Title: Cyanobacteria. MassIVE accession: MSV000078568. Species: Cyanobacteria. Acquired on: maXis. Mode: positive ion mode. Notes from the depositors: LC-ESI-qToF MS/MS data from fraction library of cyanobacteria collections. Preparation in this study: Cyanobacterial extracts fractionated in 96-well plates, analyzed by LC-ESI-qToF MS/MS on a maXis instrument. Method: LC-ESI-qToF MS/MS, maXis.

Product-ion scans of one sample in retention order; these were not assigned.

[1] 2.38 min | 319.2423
262.940:53 259.021:54 256.981:72 254.940:62 242.978:104 241.987:65 240.985:337 213.003:68 201.995:50 180.982:178 163.979:64 162.972:999 147.948:51 119.959:51

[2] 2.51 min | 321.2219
319.223:69 319.140:56 293.849:53 259.014:64 255.894:69 248.916:58 244.991:55 244.969:55 244.269:82 242.987:62 241.990:137 240.988:353 213.963:70 180.984:126 171.976:56 166.966:81 165.971:53 162.972:999 158.033:84 147.951:53 142.129:75 84.959:56

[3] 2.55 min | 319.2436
244.020:37 242.985:46 241.989:49 240.987:999 239.975:34 238.895:31 231.043:37 223.012:37 198.958:33 197.979:32 195.113:41 188.129:31 180.984:100 179.959:37 165.047:31 164.970:54 163.975:47 162.971:906 160.136:31 158.905:38 122.085:31 105.067:31

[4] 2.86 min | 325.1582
323.109:82 307.179:77 259.133:79 248.932:81 246.151:96 214.088:102 213.097:151 212.090:999 194.080:498 190.100:79 188.952:88 184.076:79 181.157:82 166.963:133 166.046:244 164.036:160 163.924:89 157.071:74 150.052:74 138.054:140 124.999:77 114.054:145

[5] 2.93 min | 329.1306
327.131:562 299.006:483 296.957:573 293.180:472 287.743:606 286.283:573 285.163:483 254.051:539 251.122:505 251.051:999 230.957:494 218.973:449 218.076:460 216.044:550 210.080:517 186.919:449 185.133:550 177.056:562 162.975:809 148.069:595 142.989:505 133.087:573

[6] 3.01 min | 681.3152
602.303:58 582.900:53 578.803:54 521.983:63 516.816:68 441.044:53 424.918:50 377.151:60 376.152:246 375.151:999 372.262:53 347.119:87 333.211:63 330.112:51 329.107:247 301.094:64 296.210:49 288.071:73 287.059:179 262.103:163 192.063:96 120.995:55

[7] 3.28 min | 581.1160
576.193:362 497.980:532 496.037:379 488.838:419 457.804:362 452.088:999 442.920:379 425.120:371 423.890:411 418.123:725 416.104:451 414.461:355 396.047:556 391.896:355 380.107:387 377.156:379 361.233:467 360.095:443 356.801:411 327.053:379 310.180:443 259.165:379

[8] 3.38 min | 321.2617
319.226:86 278.995:49 275.202:162 258.125:44 244.265:46 244.100:53 242.979:108 241.986:96 241.121:48 240.987:228 226.958:45 217.072:45 184.970:47 180.985:107 164.965:47 163.976:128 163.109:47 162.971:999 149.962:52 149.096:45 119.082:46 107.084:46

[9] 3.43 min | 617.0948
586.353:270 583.076:821 582.082:510 581.072:999 567.075:234 540.127:229 519.766:286 454.095:658 453.091:367 452.087:918 394.041:408 380.250:413 379.245:464 362.966:245 280.030:255 264.122:229 264.032:392 263.125:413 193.081:229 132.986:280 132.040:229 123.946:229

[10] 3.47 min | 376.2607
339.233:487 339.108:551 321.266:602 303.233:999 299.890:538 275.197:973 260.943:512 248.103:474 240.899:525 239.951:563 220.933:589 201.164:525 176.106:448 168.943:551 165.062:525 157.863:602 148.988:448 133.099:577 118.980:628 107.963:615 107.082:551

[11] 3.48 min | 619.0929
617.304:58 617.058:999 616.889:61 586.103:62 585.081:82 584.072:195 583.072:384 582.083:178 581.080:757 544.238:69 543.138:74 526.810:57 523.037:72 490.965:67 481.975:68 456.085:58 454.081:117 453.095:82 452.091:222 377.248:67 365.154:60 264.042:66

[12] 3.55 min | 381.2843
379.243:999 379.170:376 366.864:353 357.332:391 349.974:346 334.416:443 318.891:421 317.170:331 308.129:361 307.194:323 305.066:361 304.965:331 302.067:323 289.177:376 287.953:406 281.107:421 271.101:338 257.946:323 251.015:338 245.078:391 222.855:353 190.065:346

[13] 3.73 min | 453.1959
451.279:653 404.909:673 369.185:673 351.195:692 347.138:750 339.097:826 327.398:864 307.737:711 298.861:769 266.236:807 256.174:769 255.137:750 254.908:769 253.296:922 220.868:769 214.986:999

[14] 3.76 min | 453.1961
451.224:492 400.906:722 398.872:999 384.734:584 374.042:692 340.198:846 333.240:569 333.168:615 304.899:707 295.163:615 288.885:615 286.691:476 274.037:692 250.136:630 201.099:738 140.935:753 139.028:569

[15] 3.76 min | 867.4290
456.162:36 455.165:111 454.171:170 453.166:999 437.198:20

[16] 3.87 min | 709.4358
638.781:77 598.817:68 584.132:55 583.110:75 572.959:51 516.763:57 510.197:78 507.821:72 478.225:60 453.203:55 453.155:45 439.192:107 438.197:301 437.194:999 273.004:53 272.827:54 263.913:54 176.141:54

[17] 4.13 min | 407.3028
405.306:644 405.245:693 399.381:660 393.256:693 379.982:822 366.867:805 366.162:725 362.690:757 361.266:725 350.192:822 349.191:693 329.115:693 326.887:677 316.100:822 295.225:644 292.890:693 289.189:693 259.094:789 198.192:644 162.975:805 135.000:999 128.952:628

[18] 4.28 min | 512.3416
510.124:597 483.977:597 471.000:636 469.166:662 467.177:675 466.888:623 443.837:727 411.104:740 405.045:597 389.908:597 387.232:584 381.862:584 359.003:805 356.155:701 354.931:675 319.228:688 319.081:714 243.945:999 226.946:805 164.074:766 120.079:610 108.079:623

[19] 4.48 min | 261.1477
259.281:999 259.117:949 245.143:654 224.113:518 224.077:506 219.088:518 212.858:481 205.983:493 199.964:666 198.921:604 192.937:506 183.900:752 181.962:616 180.957:493 179.959:999 177.970:592 163.972:616 162.968:826 156.886:530 144.062:666 139.070:518 99.963:518

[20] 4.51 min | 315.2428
313.236:427 313.204:999 313.137:444 297.964:401 285.082:376 275.942:367 257.974:367 255.058:359 235.249:418 235.127:333 234.992:410 179.962:452 177.111:350 175.022:367 174.904:384 166.986:333 162.973:692 159.020:376 158.967:350 140.964:384 137.129:359 136.054:410

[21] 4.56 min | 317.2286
315.226:999 315.172:144 310.909:114 300.201:168 299.197:260 297.105:103 296.060:99 295.187:101 295.064:99 281.177:103 281.128:110 279.241:99 275.158:126 262.914:114 259.126:106 242.985:101 240.985:835 239.126:128 224.921:108 176.952:94 162.972:489 156.886:99

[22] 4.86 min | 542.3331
540.344:532 540.297:428 528.502:661 510.003:817 499.998:454 499.006:532 498.492:999 489.590:454 465.818:519 440.848:545 413.201:467 410.201:610 392.881:480 376.865:830 372.182:493 370.927:454 344.196:480 308.041:532 306.987:519 299.133:545 270.979:713 162.977:636

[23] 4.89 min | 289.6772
281.150:156 280.820:144 280.156:156 279.334:162 273.110:124 272.147:300 259.043:153 258.112:189 240.096:265 223.080:159 219.059:124 197.064:159 187.082:168 183.045:192 174.959:136 160.133:221 158.118:130 154.051:233 152.940:130 131.104:147 121.062:999 114.090:127

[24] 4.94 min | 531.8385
530.331:196 529.332:638 528.326:999 521.270:90 493.260:90 487.693:115 460.191:86 454.887:94 432.249:90 424.726:85 398.219:88 381.011:88 341.726:85 341.693:123 323.188:86 312.107:98 275.086:83 272.061:171 243.144:86 225.017:92 164.105:186 121.067:106

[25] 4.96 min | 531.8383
530.250:56 529.332:648 529.137:48 528.329:999 527.323:87 493.163:43 478.067:45 471.190:50 444.286:44 440.738:76 433.261:55 432.712:44 424.719:64 393.188:44 391.017:52 374.236:116 362.269:54 351.195:47 346.193:47 314.965:46 164.102:60 131.115:46

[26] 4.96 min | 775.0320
730.472:45 730.386:46 676.241:45 596.515:45 549.312:60 548.299:47 526.317:107 525.818:121 525.311:96 524.809:58 524.318:231 523.816:336 523.315:999 512.978:43 458.246:59 432.754:51 432.249:61 425.144:56 375.244:52 374.231:48 341.178:55 164.108:46

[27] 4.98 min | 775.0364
732.804:35 728.231:47 614.809:39 583.290:46 561.765:34 543.314:38 527.857:37 527.336:73 526.833:34 526.317:69 525.290:46 524.813:105 524.317:136 524.023:41 523.818:551 523.314:999 519.785:35 516.125:37 432.251:41 357.147:36 341.197:60 272.146:43

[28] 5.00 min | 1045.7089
974.676:42 657.273:40 656.253:32 629.233:37 561.305:59 545.298:48 544.293:123 543.299:209 542.391:38 542.299:999 538.315:32 533.887:35 530.806:48 530.269:33 527.328:50 526.322:300 520.711:34 475.178:34 425.764:33 416.205:36 344.200:34 232.072:38

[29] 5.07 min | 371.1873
356.196:50 347.240:86 346.236:457 294.070:64 291.150:52 291.057:56 257.096:54 238.065:52 214.091:56 190.082:57 179.962:53 174.086:50 165.107:83 164.105:999 163.102:86 149.084:109 140.914:51 134.053:53 132.078:63 121.060:51 108.066:51 103.051:56

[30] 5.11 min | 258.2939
256.256:536 249.157:416 244.722:500 242.142:453 233.095:435 229.095:490 219.772:388 217.934:509 215.140:481 207.167:425 189.162:472 181.162:564 179.960:999 171.014:398 137.136:379 135.078:379 133.952:416 119.082:425 109.097:435 107.964:453 102.885:564 95.083:388
